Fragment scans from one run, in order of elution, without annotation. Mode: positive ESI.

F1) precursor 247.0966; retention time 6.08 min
M/Z	I(rel)
113.0599	33.2
121.0286	31.7
135.0806	96.8
159.0807	61.9
187.0756	98.1
188.0835	44.5
215.0704	57.0
219.1021	23.5
233.0809	26.9
247.0965	100.0

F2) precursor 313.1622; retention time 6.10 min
M/Z	I(rel)
100.1122	13.6
101.1156	8.6
105.0702	8.3
147.0804	9.8
175.0758	10.2
189.0911	10.7
193.0869	9.1
203.1068	9.8
207.1017	9.2
313.1619	100.0

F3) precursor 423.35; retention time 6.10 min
M/Z	I(rel)
86.0868	72.9
101.1058	65.7
183.1665	73.1
257.2580	100.0
258.2613	59.4
301.2748	69.0
319.2857	84.2
333.3014	87.5
351.3124	81.6
369.3233	91.7

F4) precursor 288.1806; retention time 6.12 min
M/Z	I(rel)
96.0809	30.4
111.0442	10.3
114.0915	100.0
129.0911	20.8
146.1177	11.1
206.1179	26.1
224.1286	43.3
228.1598	18.4
256.1546	44.9
288.1795	13.7

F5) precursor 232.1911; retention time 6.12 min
M/Z	I(rel)
88.0759	100.0
97.0650	3.1
101.0963	1.8
106.0864	15.4
129.0912	10.1
155.1069	11.4
171.1382	70.9
197.1175	4.5
215.1282	3.4
232.1903	28.2

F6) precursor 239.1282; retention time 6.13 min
M/Z	I(rel)
85.0286	88.8
95.0856	54.3
107.0857	52.4
125.0963	100.0
137.0963	98.0
161.0965	61.7
163.0755	43.3
179.1069	85.2
221.1176	90.3
239.1277	89.6

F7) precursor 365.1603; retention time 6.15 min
M/Z	I(rel)
158.0823	35.7
241.1225	39.6
287.1283	35.4
301.1438	36.1
319.1545	29.2
329.1757	33.5
333.1399	28.3
347.1494	47.2
347.1866	34.5
365.1593	100.0

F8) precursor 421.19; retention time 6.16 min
M/Z	I(rel)
99.0443	64.3
107.0859	52.1
109.0654	52.9
173.0970	51.7
297.1495	73.6
315.1611	60.5
325.1446	85.4
343.1570	55.6
357.1725	100.0
403.1776	89.3

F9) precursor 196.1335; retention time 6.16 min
M/Z	I(rel)
105.0700	2.5
107.0855	2.2
133.0648	2.3
136.0758	6.3
150.0916	9.7
150.1280	3.0
164.0708	7.0
164.1072	10.4
178.1229	100.0
196.1335	86.4

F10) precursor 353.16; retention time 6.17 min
M/Z	I(rel)
173.0960	48.7
187.1122	51.8
201.0914	43.2
215.1069	51.2
229.1228	66.8
275.1282	52.6
289.1433	54.8
307.1548	43.0
335.1492	69.8
353.1589	100.0

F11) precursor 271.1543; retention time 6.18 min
M/Z	I(rel)
89.0599	39.6
93.0701	21.9
119.0855	10.3
121.0650	100.0
133.0862	14.4
147.0807	11.7
165.0913	35.8
175.1119	9.9
179.0708	11.6
193.0862	12.9

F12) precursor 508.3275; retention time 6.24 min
M/Z	I(rel)
81.0703	2.5
89.0600	2.7
93.0702	3.6
107.0860	2.5
110.0966	46.5
416.3158	3.5
434.3277	10.9
472.3065	14.4
490.3171	50.2
508.3285	100.0

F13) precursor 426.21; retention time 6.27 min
M/Z	I(rel)
99.0443	42.9
327.1607	40.2
331.1558	42.7
345.1710	54.5
373.1669	66.2
377.1631	47.0
391.1386	48.1
391.1796	100.0
408.2318	50.6
409.1935	72.1

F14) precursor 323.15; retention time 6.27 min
M/Z	I(rel)
203.1069	39.2
217.1227	43.3
231.1383	37.5
245.1174	41.6
259.1337	46.5
277.1447	38.2
287.1339	34.9
305.1395	66.6
305.1758	51.7
323.1486	100.0

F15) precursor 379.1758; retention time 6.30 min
M/Z	I(rel)
87.0443	27.6
255.1383	31.8
273.1497	25.0
283.1075	37.4
297.1497	32.4
301.1444	24.8
315.1607	39.9
343.1557	28.1
361.1661	55.9
379.1762	100.0

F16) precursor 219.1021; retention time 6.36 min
M/Z	I(rel)
97.0650	89.4
107.0493	52.4
125.0599	83.2
133.0649	29.6
145.1014	27.0
159.0808	27.9
173.0963	100.0
177.0550	20.2
201.0912	74.9
219.1012	40.0

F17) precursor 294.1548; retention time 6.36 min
M/Z	I(rel)
86.0966	9.8
111.0442	30.4
115.0755	19.0
117.0548	100.0
129.0546	7.3
135.0654	8.1
143.0705	20.8
149.0235	8.3
161.0811	18.3
187.0968	5.7

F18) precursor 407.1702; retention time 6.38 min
M/Z	I(rel)
119.0859	19.8
227.1066	18.9
255.1394	18.9
283.1329	23.8
329.1383	27.6
343.1560	28.1
371.1477	18.6
375.1471	19.3
389.1563	29.9
407.1693	100.0

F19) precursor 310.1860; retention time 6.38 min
M/Z	I(rel)
115.0755	79.1
117.0547	100.0
127.0754	1.6
135.0653	1.2
161.0811	27.2
261.1333	3.2

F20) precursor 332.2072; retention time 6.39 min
M/Z	I(rel)
89.0599	51.4
91.0543	3.9
93.0700	14.8
121.0649	100.0
133.0861	35.2
147.0805	6.6
165.0913	42.7
177.1125	4.3
209.1175	15.3
315.1803	33.5

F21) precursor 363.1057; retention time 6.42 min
M/Z	I(rel)
107.0855	10.3
257.1170	10.1
257.1526	10.5
285.1132	10.1
285.1490	12.6
299.1643	18.1
317.1719	10.5
345.1327	10.1
345.1706	18.7
363.1053	100.0

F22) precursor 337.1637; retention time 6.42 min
M/Z	I(rel)
157.1013	17.4
213.1273	16.1
231.1377	17.3
259.1333	20.1
273.1487	25.0
291.1594	15.2
301.1436	19.4
319.1540	33.2
319.1914	15.5
337.1653	100.0

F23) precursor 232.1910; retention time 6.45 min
M/Z	I(rel)
88.0758	55.6
106.0863	100.0
109.1013	1.6
127.1119	2.4
165.0912	1.9
171.1382	34.6
214.1804	4.8
232.1901	13.9

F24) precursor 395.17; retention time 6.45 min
M/Z	I(rel)
229.1223	36.1
257.1178	35.3
271.1334	37.4
289.1414	36.0
299.1272	41.3
299.1634	45.7
317.1389	49.2
331.1537	40.7
377.1573	36.7
395.1685	100.0

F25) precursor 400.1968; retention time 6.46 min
M/Z	I(rel)
101.0598	70.3
117.0547	54.7
287.1277	53.0
305.1381	58.4
333.1330	60.2
337.1646	63.4
347.1486	50.8
351.1442	59.0
365.1595	100.0
383.1710	66.3

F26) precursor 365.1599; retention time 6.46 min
M/Z	I(rel)
119.0856	30.6
157.1015	33.4
171.1170	31.4
199.1124	30.6
213.1274	33.9
287.1288	45.8
301.1446	32.3
347.1491	47.9
347.1831	38.9
365.1590	100.0

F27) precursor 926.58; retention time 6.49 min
M/Z	I(rel)
86.0869	51.5
101.1056	52.7
288.2720	53.3
385.2366	57.7
386.2401	65.4
387.2421	56.0
402.2422	44.8
403.2465	100.0
404.2502	99.1
405.2532	82.9

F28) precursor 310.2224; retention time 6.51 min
M/Z	I(rel)
83.0857	46.9
89.0598	59.6
111.0806	41.0
129.0911	6.9
133.0860	100.0
143.1068	77.1
155.1068	12.2
210.0758	1.5
261.1697	28.3
293.1963	3.7

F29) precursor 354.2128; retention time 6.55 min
M/Z	I(rel)
89.0598	2.0
115.0755	38.1
117.0547	100.0
143.1069	5.3
161.0811	10.3
179.0918	1.4
205.1071	2.1
319.1542	1.7
337.1280	1.1
337.1654	1.4

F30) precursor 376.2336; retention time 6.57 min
M/Z	I(rel)
89.0599	56.1
91.0544	4.0
93.0700	15.1
121.0650	100.0
133.0861	38.9
147.0807	6.8
165.0914	51.5
177.1124	10.0
209.1175	16.6
359.2074	26.7

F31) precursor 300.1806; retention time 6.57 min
M/Z	I(rel)
107.0857	6.8
113.0598	7.2
181.0862	17.2
181.1223	8.3
205.1222	7.5
223.1333	29.9
225.1125	22.3
247.1333	7.1
265.1436	35.3
283.1540	100.0

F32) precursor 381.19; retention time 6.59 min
M/Z	I(rel)
215.1068	6.4
229.1221	6.5
257.1181	6.6
275.1285	6.8
285.1487	7.6
303.1593	6.8
345.1705	7.4
349.1299	13.4
363.1829	9.3
381.1903	100.0

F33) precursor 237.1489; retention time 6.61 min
M/Z	I(rel)
123.0805	5.6
135.0806	5.2
137.0600	4.4
159.1171	22.9
163.0755	7.6
177.1271	7.7
181.0862	12.8
205.1337	5.1
219.1382	8.5
237.1487	100.0

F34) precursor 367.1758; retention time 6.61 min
M/Z	I(rel)
173.0963	48.6
215.1070	53.5
229.1226	60.8
243.1376	59.4
257.1178	51.8
271.1328	79.5
289.1437	63.5
303.1595	51.2
349.1649	100.0
367.1750	98.0

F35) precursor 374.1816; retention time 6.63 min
M/Z	I(rel)
87.0429	62.2
101.0584	8.8
145.0861	29.6
149.0236	43.6
193.0499	36.0
207.0656	31.2
293.1021	100.0
307.1180	5.7
325.1290	6.9
339.1452	6.0

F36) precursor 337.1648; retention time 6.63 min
M/Z	I(rel)
171.1169	36.4
213.1275	30.5
217.1224	30.1
231.1381	37.9
259.1331	40.0
273.1490	48.7
291.1582	34.1
301.1437	42.4
319.1546	54.4
337.1643	100.0

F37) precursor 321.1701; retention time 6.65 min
M/Z	I(rel)
161.0960	34.1
201.0915	28.8
215.1070	31.1
229.1224	31.4
243.1377	32.9
257.1534	49.0
275.1642	40.8
285.1485	35.8
303.1592	70.0
321.1697	100.0

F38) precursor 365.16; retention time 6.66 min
M/Z	I(rel)
135.0305	39.1
199.1116	30.5
227.1076	27.1
255.1380	30.3
259.1333	27.1
287.1287	29.9
319.1545	32.0
329.1756	32.2
347.1867	35.4
365.1581	100.0

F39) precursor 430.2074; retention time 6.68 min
M/Z	I(rel)
257.1174	58.8
275.1283	44.7
299.1279	45.0
303.1229	56.9
317.1385	66.6
335.1492	78.8
349.1652	63.8
363.1445	100.0
381.1556	89.5
395.1697	86.2

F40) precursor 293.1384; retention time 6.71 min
M/Z	I(rel)
87.0442	3.0
149.0236	100.0
173.0965	2.5
187.1120	2.5
207.0655	58.3
215.1074	2.5
233.1168	3.0
247.1328	2.5
275.1283	2.7
293.1384	27.8

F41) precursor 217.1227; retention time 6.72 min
M/Z	I(rel)
95.0857	9.8
107.0492	1.9
108.0570	1.9
121.0286	27.3
121.0650	1.8
123.0806	100.0
164.1518	2.8
199.1119	2.0
202.0988	3.0
217.1226	33.1

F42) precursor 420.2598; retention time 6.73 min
M/Z	I(rel)
87.0442	6.1
89.0599	61.9
93.0700	17.2
121.0649	100.0
133.0861	43.1
147.0805	7.1
165.0913	50.0
177.1124	11.8
209.1175	20.9
403.2331	18.6

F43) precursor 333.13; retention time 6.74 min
M/Z	I(rel)
107.0856	12.8
119.0855	12.1
157.1016	11.0
255.1384	15.2
256.0968	16.8
269.1538	13.5
273.1494	12.3
287.1649	15.6
315.1594	23.2
333.1319	100.0

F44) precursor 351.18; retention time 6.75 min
M/Z	I(rel)
121.1015	51.0
171.1166	40.8
199.1123	37.4
231.1024	39.0
231.1380	37.5
273.1496	46.5
287.1655	38.9
315.1605	41.5
333.1709	70.0
351.1808	100.0

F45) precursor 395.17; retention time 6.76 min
M/Z	I(rel)
257.1161	22.4
271.1347	25.4
299.1292	21.4
299.1660	23.3
317.1405	25.0
359.1483	22.3
363.1409	21.1
377.1556	28.3
377.2017	23.2
395.1671	100.0

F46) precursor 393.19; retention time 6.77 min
M/Z	I(rel)
119.0857	39.8
131.0860	34.9
157.1013	35.8
269.1196	36.7
287.1641	36.2
315.1591	47.5
329.1754	46.8
357.1696	39.1
375.1835	49.8
393.1940	100.0

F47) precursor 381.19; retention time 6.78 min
M/Z	I(rel)
171.1164	56.4
215.1078	57.4
243.1013	57.4
257.1180	54.3
257.1546	64.8
285.1491	79.7
303.1592	69.1
345.1699	77.9
363.1819	69.2
381.1914	100.0

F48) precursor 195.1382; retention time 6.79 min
M/Z	I(rel)
93.0700	17.3
107.0857	19.9
119.0857	19.8
121.1013	77.1
135.0806	14.9
135.1170	22.1
137.0963	100.0
149.1328	23.7
177.1276	33.0
195.1382	38.0

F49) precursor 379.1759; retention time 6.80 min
M/Z	I(rel)
213.1283	21.9
241.1220	22.3
255.1384	23.9
283.1334	24.0
301.1436	33.0
315.1591	21.7
319.1547	26.3
347.1536	24.8
361.1656	38.5
379.1747	100.0

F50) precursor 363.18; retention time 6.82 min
M/Z	I(rel)
99.0078	25.0
145.1016	22.6
157.0496	22.9
257.1537	22.5
285.1494	28.8
299.1640	57.4
317.1756	31.7
327.1592	27.2
345.1704	50.6
363.1807	100.0

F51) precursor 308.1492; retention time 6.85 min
M/Z	I(rel)
121.0285	100.0
123.0441	20.5
135.0805	31.0
197.0810	23.7
213.0913	20.3
217.0863	43.9
231.1019	39.0
245.1174	50.6
259.0965	40.2
291.1227	56.7

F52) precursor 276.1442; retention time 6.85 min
M/Z	I(rel)
87.0442	24.2
155.0705	100.0
173.0812	21.6
181.0863	3.1
183.1023	7.7
227.1276	4.2
241.1073	11.1
244.0973	3.3
259.1178	52.4
276.1454	10.5

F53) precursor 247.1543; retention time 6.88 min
M/Z	I(rel)
83.0494	16.4
111.0442	100.0
115.0755	57.9
129.0549	30.8
135.0802	12.6
143.0705	61.2
161.0813	46.1
173.0963	15.2
187.1118	15.5
229.1229	13.7

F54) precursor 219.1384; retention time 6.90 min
M/Z	I(rel)
121.0649	5.0
135.0442	3.6
149.0599	4.6
149.0962	4.9
159.0808	4.6
163.0756	16.9
164.0835	25.1
177.0913	100.0
191.1069	8.3
219.1384	58.3

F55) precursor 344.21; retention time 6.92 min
M/Z	I(rel)
154.0961	31.0
155.0992	42.1
186.1224	68.4
187.1257	100.0
188.1290	50.8
215.1209	50.4
216.1242	60.4
217.1272	29.6
283.1847	27.7
312.1819	23.6

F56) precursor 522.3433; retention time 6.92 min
M/Z	I(rel)
81.0703	2.0
93.0700	3.1
95.0492	1.9
109.0653	2.6
110.0966	46.5
416.3161	7.8
434.3273	16.0
486.3243	4.2
504.3321	17.9
522.3436	100.0

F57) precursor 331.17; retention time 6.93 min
M/Z	I(rel)
136.0760	15.4
148.0759	46.1
176.0706	6.3
180.1022	100.0
194.0813	15.9
208.0972	67.3
270.1722	11.0
271.1435	11.0
299.1376	11.9
299.1706	13.3

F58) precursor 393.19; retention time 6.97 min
M/Z	I(rel)
157.1014	27.7
241.1237	28.3
255.1400	29.9
269.1532	29.9
311.1642	27.4
315.1604	33.3
329.1763	36.0
357.1711	27.4
375.1836	41.1
393.1913	100.0

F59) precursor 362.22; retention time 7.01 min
M/Z	I(rel)
235.0959	3.3
240.1706	6.3
252.1425	3.6
254.1490	3.6
269.1689	77.5
270.1726	19.4
297.1650	3.3
298.1671	100.0
313.1296	5.9
330.1938	43.9

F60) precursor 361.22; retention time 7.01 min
M/Z	I(rel)
223.1465	4.2
239.1675	5.5
251.1409	5.2
268.1655	80.8
269.1699	24.6
297.1636	100.0
315.1595	3.8
329.1901	50.1
343.1547	4.7
343.1901	3.9

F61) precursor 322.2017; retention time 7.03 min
M/Z	I(rel)
115.0755	6.9
121.0649	13.2
124.0760	7.0
135.0809	6.0
154.1230	4.6
220.1339	5.7
286.1800	4.5
290.1403	5.4
304.1908	24.8
322.2018	100.0

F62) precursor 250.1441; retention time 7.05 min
M/Z	I(rel)
94.0653	1.7
97.0649	14.2
134.0966	7.2
162.0914	8.2
162.1280	6.5
172.1122	3.4
176.1069	1.8
190.1228	35.1
191.1305	5.4
250.1434	100.0

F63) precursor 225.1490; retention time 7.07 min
M/Z	I(rel)
95.0857	9.1
107.0857	13.1
109.1014	100.0
121.1013	18.8
147.1171	22.1
149.0964	30.1
165.1278	14.4
189.1277	16.6
207.1383	18.8
225.1488	36.2

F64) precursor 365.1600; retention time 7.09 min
M/Z	I(rel)
157.1017	26.7
227.1078	25.9
241.1223	26.4
259.1335	24.0
287.1281	28.5
319.1538	25.1
329.1754	28.5
347.1495	27.4
347.1821	26.0
365.1581	100.0

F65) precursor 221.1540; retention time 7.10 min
M/Z	I(rel)
107.0857	12.7
119.0858	18.4
133.1013	15.8
153.0913	26.7
161.0601	17.5
161.0962	18.5
165.0913	34.9
193.1589	38.1
203.1433	14.4
221.1538	100.0

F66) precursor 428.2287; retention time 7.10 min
M/Z	I(rel)
155.0705	75.2
315.1579	75.5
333.1701	69.3
343.1543	64.6
361.1656	93.0
375.1804	72.6
379.1347	85.3
393.1467	83.5
393.1972	100.0
410.3072	74.0

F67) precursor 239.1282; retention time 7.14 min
M/Z	I(rel)
105.0336	100.0
119.0858	8.2
121.1014	8.9
123.0806	29.2
133.1012	5.8
163.0756	97.3
179.1068	7.1
193.1590	14.1
221.1538	13.2
239.1266	5.7

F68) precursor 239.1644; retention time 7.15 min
M/Z	I(rel)
101.0599	13.9
105.0336	94.6
119.0857	12.0
121.1013	27.9
123.0806	100.0
163.0756	84.0
179.1068	11.8
193.1588	15.8
221.1539	21.1
239.1637	17.7

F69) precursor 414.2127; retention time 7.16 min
M/Z	I(rel)
89.0600	41.5
101.0599	100.0
115.0755	42.4
273.1492	31.8
301.1434	44.1
319.1541	45.9
329.1381	35.1
347.1491	56.4
365.1594	65.3
379.1753	66.8

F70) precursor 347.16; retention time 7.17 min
M/Z	I(rel)
227.1178	8.8
241.0977	13.4
241.1227	6.3
255.1133	100.0
269.1535	6.5
283.1077	87.1
301.1804	6.8
311.1647	6.4
315.1324	38.6
329.1748	11.4

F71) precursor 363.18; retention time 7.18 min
M/Z	I(rel)
145.1011	24.5
157.1017	27.0
257.1170	24.1
257.1546	27.4
285.1489	38.1
299.1638	38.8
317.1753	29.0
327.1593	27.0
345.1700	50.1
363.1808	100.0

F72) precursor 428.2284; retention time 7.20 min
M/Z	I(rel)
315.1602	67.6
319.1553	45.2
333.1342	45.0
333.1715	58.9
347.1869	50.8
361.1660	67.2
375.1820	60.7
379.1323	58.4
379.1810	68.1
393.1948	100.0

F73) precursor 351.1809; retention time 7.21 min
M/Z	I(rel)
101.0599	15.1
107.0856	12.9
119.0856	10.5
157.1019	11.0
171.1168	12.2
273.1485	14.8
287.1621	13.9
315.1588	12.7
333.1696	19.4
351.1787	100.0

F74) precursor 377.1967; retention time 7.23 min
M/Z	I(rel)
107.0856	24.7
135.0807	25.1
151.0757	37.1
159.1168	26.6
171.1165	26.2
271.1342	22.7
299.1658	28.6
359.1495	23.4
359.1893	40.8
377.1974	100.0

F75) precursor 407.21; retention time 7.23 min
M/Z	I(rel)
95.0856	74.9
107.0858	65.4
255.1383	67.3
269.1178	72.2
311.1642	67.3
329.1388	79.2
343.1906	78.6
371.1862	72.3
389.1550	88.7
389.1998	100.0

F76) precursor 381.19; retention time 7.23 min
M/Z	I(rel)
109.0650	61.7
173.0962	65.1
243.1388	66.4
264.1457	67.0
271.1339	66.9
317.1763	62.5
331.1554	66.8
349.1679	75.4
363.1803	73.4
381.1917	100.0

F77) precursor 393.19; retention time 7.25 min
M/Z	I(rel)
145.1012	25.0
171.1171	24.7
241.1229	27.6
255.1383	31.4
297.1495	24.9
315.1606	35.0
329.1761	28.7
361.1672	34.1
375.1820	38.6
393.1913	100.0

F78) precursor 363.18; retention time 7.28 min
M/Z	I(rel)
107.0857	25.1
171.1172	23.3
215.1079	24.5
239.1437	27.6
285.1490	36.7
299.1642	31.2
303.1596	24.9
317.1752	22.6
345.1704	46.8
363.1798	100.0

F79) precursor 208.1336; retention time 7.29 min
M/Z	I(rel)
79.0545	1.3
84.9599	34.1
100.0758	10.1
102.9704	4.8
107.0493	1.3
117.0547	2.1
125.9864	8.5
135.0442	75.7
143.9970	11.0
208.1335	100.0

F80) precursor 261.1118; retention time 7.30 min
M/Z	I(rel)
95.0493	3.7
105.0336	14.8
119.0856	3.2
121.0649	7.0
123.0441	3.9
173.0964	4.1
201.0912	5.7
215.1071	3.6
243.1017	10.5
261.1099	100.0

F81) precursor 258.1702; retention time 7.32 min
M/Z	I(rel)
93.0700	1.6
95.0856	2.3
109.1014	1.6
111.0806	22.3
139.0755	71.3
149.1329	2.2
151.1484	6.1
195.1382	100.0
223.1333	28.8
241.1437	49.9

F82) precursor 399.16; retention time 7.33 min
M/Z	I(rel)
81.0700	24.0
93.0700	26.3
119.0855	24.7
123.0807	23.6
133.1013	31.1
177.0914	24.6
229.1226	28.6
331.1544	25.1
364.1852	26.9
399.1651	100.0

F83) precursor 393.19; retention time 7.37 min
M/Z	I(rel)
133.1014	19.9
171.1170	20.2
173.0966	22.9
241.1228	20.2
269.1542	19.9
315.1592	33.9
329.1763	21.9
361.1668	21.5
375.1784	31.4
393.1898	100.0

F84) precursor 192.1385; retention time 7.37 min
M/Z	I(rel)
91.0543	2.4
100.0758	13.4
119.0494	68.4
174.1004	0.9
192.1385	100.0

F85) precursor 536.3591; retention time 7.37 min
M/Z	I(rel)
81.0702	2.8
93.0703	5.9
110.0966	48.7
135.0811	3.1
430.3307	3.1
447.3486	2.8
448.3450	10.3
500.3363	2.9
518.3499	12.2
536.3598	100.0

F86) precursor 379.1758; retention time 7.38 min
M/Z	I(rel)
173.0964	17.5
255.1377	24.4
259.1331	17.6
283.1333	18.1
287.1288	19.0
301.1438	24.6
333.1708	17.5
347.1525	21.7
361.1647	26.4
379.1748	100.0

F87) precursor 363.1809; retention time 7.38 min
M/Z	I(rel)
159.1167	19.8
225.1281	18.9
257.1169	18.3
257.1534	18.9
285.1495	17.2
299.1642	28.2
303.1592	16.9
317.1754	23.3
345.1704	43.6
363.1797	100.0

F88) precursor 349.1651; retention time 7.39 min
M/Z	I(rel)
123.0807	17.1
145.1013	16.9
171.1174	17.1
243.1385	18.5
271.1336	17.6
285.1486	18.4
317.1390	16.6
331.1537	29.5
331.1911	30.2
349.1636	100.0

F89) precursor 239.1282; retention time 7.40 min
M/Z	I(rel)
105.0337	100.0
119.0859	16.9
133.1014	16.2
161.0965	18.7
163.0757	95.8
165.0914	18.8
179.0707	18.6
179.1069	36.2
207.1021	18.7
239.1270	21.1

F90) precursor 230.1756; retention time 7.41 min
M/Z	I(rel)
93.0701	5.8
97.0650	6.2
107.0857	6.5
135.1170	33.0
152.1436	17.2
153.1277	20.6
163.1120	6.6
170.1540	6.8
180.1384	7.3
198.1491	100.0

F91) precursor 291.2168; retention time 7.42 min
M/Z	I(rel)
81.0701	55.4
99.0805	69.2
115.0756	76.4
157.1014	57.3
157.1225	100.0
210.0848	72.3
231.1376	54.4
245.1542	55.1
273.1490	55.4
273.1844	79.0

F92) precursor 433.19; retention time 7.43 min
M/Z	I(rel)
81.0701	59.9
93.0700	77.2
107.0858	100.0
109.0649	74.9
119.0857	76.1
121.1015	66.8
133.1012	63.5
145.1013	62.1
157.1016	66.3
401.1578	88.1

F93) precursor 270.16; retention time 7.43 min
M/Z	I(rel)
85.0835	5.5
86.0868	35.8
87.0902	6.6
103.0940	13.2
104.0974	100.0
105.1007	16.6
165.1220	30.6
224.1658	7.2
235.1332	7.5
253.1392	15.5

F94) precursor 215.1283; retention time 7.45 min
M/Z	I(rel)
83.0494	22.3
101.0599	83.4
111.0442	100.0
123.0807	14.8
129.0548	67.0
147.0655	32.6
151.0756	18.8
179.1075	7.5
198.0500	33.4
215.1283	54.9

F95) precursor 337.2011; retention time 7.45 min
M/Z	I(rel)
97.0286	27.1
151.0756	38.4
175.1118	12.3
189.1275	15.7
207.1384	20.6
235.1333	95.1
259.1326	13.7
273.1488	11.2
319.1540	14.4
337.2012	100.0

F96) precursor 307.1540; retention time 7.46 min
M/Z	I(rel)
99.0442	32.5
145.1013	28.1
151.0760	27.2
159.1170	26.9
201.1272	28.4
229.1225	27.5
247.1325	33.4
289.1435	37.3
289.1803	39.5
307.1532	100.0

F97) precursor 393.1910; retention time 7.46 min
M/Z	I(rel)
119.0855	25.6
121.1012	26.7
269.1556	28.2
297.1507	23.8
315.1602	37.8
329.1756	25.1
343.1563	29.3
361.1686	25.3
375.1816	29.8
393.1924	100.0

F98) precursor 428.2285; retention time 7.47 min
M/Z	I(rel)
89.0601	68.8
133.0861	50.4
255.1379	50.1
315.1591	63.6
333.1700	73.2
361.1656	79.3
375.1794	54.2
379.1335	55.3
379.1814	62.0
393.1929	100.0

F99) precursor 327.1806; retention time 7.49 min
M/Z	I(rel)
97.0649	29.6
167.1069	4.7
193.0862	7.9
207.1017	9.3
235.0967	8.5
253.1071	8.3
263.1643	100.0
291.1591	29.0
309.1696	38.6
327.1805	21.2

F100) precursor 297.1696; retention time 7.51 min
M/Z	I(rel)
133.1013	78.2
161.1328	87.2
173.1326	69.3
175.1484	72.6
201.1276	76.4
219.1384	94.1
237.1116	73.9
267.1589	70.0
279.1597	100.0
297.1697	94.9

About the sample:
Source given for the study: environmental samples
Instrument: Q Exactive
This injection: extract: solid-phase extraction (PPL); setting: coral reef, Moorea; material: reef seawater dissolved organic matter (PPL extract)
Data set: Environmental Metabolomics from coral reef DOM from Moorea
